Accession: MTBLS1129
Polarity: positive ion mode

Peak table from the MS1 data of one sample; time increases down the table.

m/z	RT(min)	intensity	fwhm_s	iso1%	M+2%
613.378	4.21	7.0e4	2	-	-
601.646	4.21	6.9e4	2	-	-
605.811	4.21	6.6e4	1	-	-
607.094	4.21	6.5e4	3	-	-
711.771	4.21	6.3e4	3	76	-
607.801	4.21	5.9e4	2	-	-
606.803	4.21	5.8e4	2	-	-
704.434	4.21	5.7e4	2	97	-
696.267	4.21	5.6e4	2	-	-
601.497	4.21	5.2e4	2	-	-
704.268	4.21	4.9e4	2	136	-
605.956	4.21	4.8e4	2	-	-
703.612	4.21	4.7e4	2	86	-
705.429	4.21	4.6e4	2	-	-
605.669	4.21	4.6e4	2	-	-
610.229	4.21	4.3e4	2	-	-
610.652	4.21	4.1e4	1	-	-
712.599	4.21	4.0e4	2	79	-
607.498	4.21	3.9e4	2	-	-
604.647	4.21	3.8e4	2	-	-
597.492	4.21	3.6e4	2	-	-
604.495	4.21	3.4e4	2	-	-
841.911	4.21	3.4e4	3	-	-
610.499	4.21	3.3e4	2	-	-
832.909	4.21	3.2e4	2	-	-
833.108	4.21	3.2e4	2	-	-
701.757	4.21	3.0e4	2	-	-
606.106	4.21	2.9e4	2	-	-
609.954	4.21	2.8e4	2	-	-
596.641	4.21	2.7e4	1	-	-
841.713	4.21	2.5e4	2	-	-
708.118	4.21	2.4e4	2	-	-
610.808	4.21	2.2e4	2	-	-
612.810	4.22	8.8e4	2	-	-
618.963	4.22	8.2e4	3	-	-
612.668	4.22	8.1e4	2	-	-
607.232	4.22	7.9e4	2	-	-
613.662	4.22	6.8e4	2	-	-
606.376	4.22	6.8e4	2	-	-
606.663	4.22	6.7e4	2	-	-
607.083	4.22	6.6e4	2	-	-
607.373	4.22	6.4e4	2	-	-
612.960	4.22	6.3e4	2	-	-
711.940	4.22	5.9e4	2	-	-
611.958	4.22	5.6e4	2	-	-
607.652	4.22	5.0e4	2	-	-
619.523	4.22	4.9e4	2	-	-
703.775	4.22	4.8e4	2	85	-
606.234	4.22	4.4e4	2	-	-
613.804	4.22	4.4e4	2	-	-
712.772	4.22	4.3e4	2	-	-
612.110	4.22	4.3e4	2	-	-
711.120	4.22	4.3e4	2	100	-
603.951	4.22	4.3e4	2	-	-
616.654	4.22	4.3e4	2	-	-
625.968	4.22	4.3e4	3	-	-
615.958	4.22	4.3e4	2	-	-
613.107	4.22	4.2e4	2	-	-
603.801	4.22	4.1e4	2	-	-
614.087	4.22	3.9e4	2	-	-
711.279	4.22	3.4e4	2	126	-
620.506	4.22	3.3e4	2	-	-
608.646	4.22	3.2e4	2	-	-
622.114	4.22	3.2e4	2	-	-
719.444	4.22	3.0e4	2	98	-
706.260	4.22	2.9e4	1	-	-
718.941	4.22	2.9e4	2	200	-
619.382	4.22	2.8e4	3	-	-
614.503	4.22	2.7e4	2	-	-
708.760	4.22	2.6e4	2	-	-
617.507	4.22	2.4e4	2	-	-
615.501	4.22	2.2e4	1	-	-
619.809	4.23	8.4e4	2	-	-
619.666	4.23	7.7e4	2	-	-
613.516	4.23	6.9e4	2	-	-
619.109	4.23	6.5e4	2	-	-
618.814	4.23	5.2e4	2	-	-
625.531	4.23	4.9e4	2	-	-
625.394	4.23	4.9e4	2	-	-
619.950	4.23	4.3e4	2	-	-
725.792	4.23	4.2e4	2	72	-
619.244	4.23	4.2e4	2	-	-
622.810	4.23	4.0e4	2	-	-
625.112	4.23	3.9e4	2	-	-
613.232	4.23	3.7e4	2	-	-
611.808	4.23	3.3e4	1	-	-
720.103	4.23	3.2e4	2	-	-
624.820	4.23	3.1e4	2	-	-
718.623	4.23	3.1e4	2	-	-
620.380	4.23	2.9e4	2	-	-
622.965	4.23	2.9e4	2	-	-
628.661	4.23	2.9e4	2	-	-
859.327	4.23	2.3e4	2	-	-
629.661	4.23	2.3e4	2	-	-
627.361	4.23	2.0e4	2	-	-
720.765	4.23	2.0e4	2	-	-
625.385	4.23	6.0e4	3	-	-
619.962	4.23	5.9e4	2	-	-
626.101	4.23	4.9e4	3	-	-
632.247	4.23	4.8e4	2	-	-
